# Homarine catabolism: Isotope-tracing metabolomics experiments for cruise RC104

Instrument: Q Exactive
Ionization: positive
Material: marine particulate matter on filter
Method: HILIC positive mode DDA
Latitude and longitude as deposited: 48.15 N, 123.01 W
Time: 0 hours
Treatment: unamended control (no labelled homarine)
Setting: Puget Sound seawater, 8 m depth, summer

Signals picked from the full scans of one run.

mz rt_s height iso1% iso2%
281.920 895 1.3e4 - -
98.989 895 7.5e3 - -
383.399 896 2.8e4 - -
442.883 896 1.3e4 - -
74.033 896 8.4e3 - -
112.051 896 7.4e3 - -
101.028 896 6.6e3 - -
242.977 898 2.3e4 - -
364.944 898 1.6e4 - -
286.001 898 1.5e4 - -
304.977 898 1.2e4 - -
344.915 898 9.9e3 - -
240.953 898 7.9e3 - -
234.185 898 7.9e3 - -
298.947 899 1.5e4 - -
123.112 899 7.2e3 - -
169.047 899 7.1e3 - -
473.963 901 1.8e4 - -
357.971 901 1.3e4 - -
468.904 901 1.3e4 - -
285.004 901 1.2e4 - -
484.881 901 8.1e3 - -
178.082 901 8.0e3 - -
375.116 901 7.5e3 - -
286.967 901 7.3e3 - -
282.969 902 2.9e4 - -
240.956 902 2.0e4 - -
257.920 902 1.2e4 - -
341.994 902 1.1e4 - -
123.065 902 9.2e3 - -
115.095 902 8.6e3 - -
319.114 902 8.5e3 - -
301.978 902 7.2e3 - -
241.943 904 1.3e4 - -
142.048 904 1.3e4 - -
75.094 904 9.9e3 - -
186.016 904 7.7e3 - -
284.967 905 1.1e4 - -
232.114 905 7.0e3 - -
164.612 905 6.8e3 - -
244.974 906 7.9e3 - -
168.025 906 7.5e3 - -
144.102 906 7.1e3 - -
283.970 907 8.5e3 - -
109.076 907 6.8e3 - -
122.688 909 1.3e4 - -
223.945 909 1.2e4 - -
352.259 909 1.0e4 - -
112.087 909 6.6e3 - -
123.394 910 1.2e4 - -
384.402 910 8.3e3 - -
91.543 910 7.7e3 - -
340.960 910 6.4e3 - -
165.147 912 7.6e3 - -
101.079 913 7.8e3 - -
253.952 913 6.5e3 - -
281.935 915 9.2e3 - -
104.037 915 7.7e3 - -
283.954 915 7.4e3 - -
135.102 916 8.7e3 - -
105.074 916 8.4e3 - -
119.036 916 7.9e3 - -
123.394 917 1.1e4 - -
229.199 917 7.7e3 - -
236.953 917 7.6e3 - -
113.071 917 7.4e3 - -
179.064 917 6.3e3 - -
117.102 921 6.3e3 - -
183.032 923 9.9e3 - -
141.022 923 8.4e3 - -
188.923 923 8.4e3 - -
416.977 923 8.0e3 - -
558.917 923 7.9e3 - -
340.960 923 7.3e3 - -
195.025 924 1.8e4 - -
167.043 924 1.2e4 - -
123.015 924 8.8e3 - -
315.003 924 8.0e3 - -
89.060 924 7.1e3 - -
308.091 926 1.7e4 - -
112.076 926 1.1e4 - -
439.994 927 1.0e4 - -
209.052 927 8.1e3 - -
359.138 927 7.3e3 - -
83.039 927 7.2e3 - -
222.112 927 6.3e3 - -
181.163 927 6.3e3 - -
158.986 928 9.7e3 - -
212.986 930 3.3e4 - -
162.984 930 1.0e4 - -
184.037 930 1.0e4 - -
234.185 930 7.6e3 - -
315.999 930 7.5e3 - -
88.113 931 8.6e3 - -
137.056 931 8.5e3 - -
224.987 931 8.4e3 - -
101.035 933 8.4e3 - -
113.071 933 7.2e3 - -
117.066 933 7.0e3 - -
375.116 933 6.9e3 - -
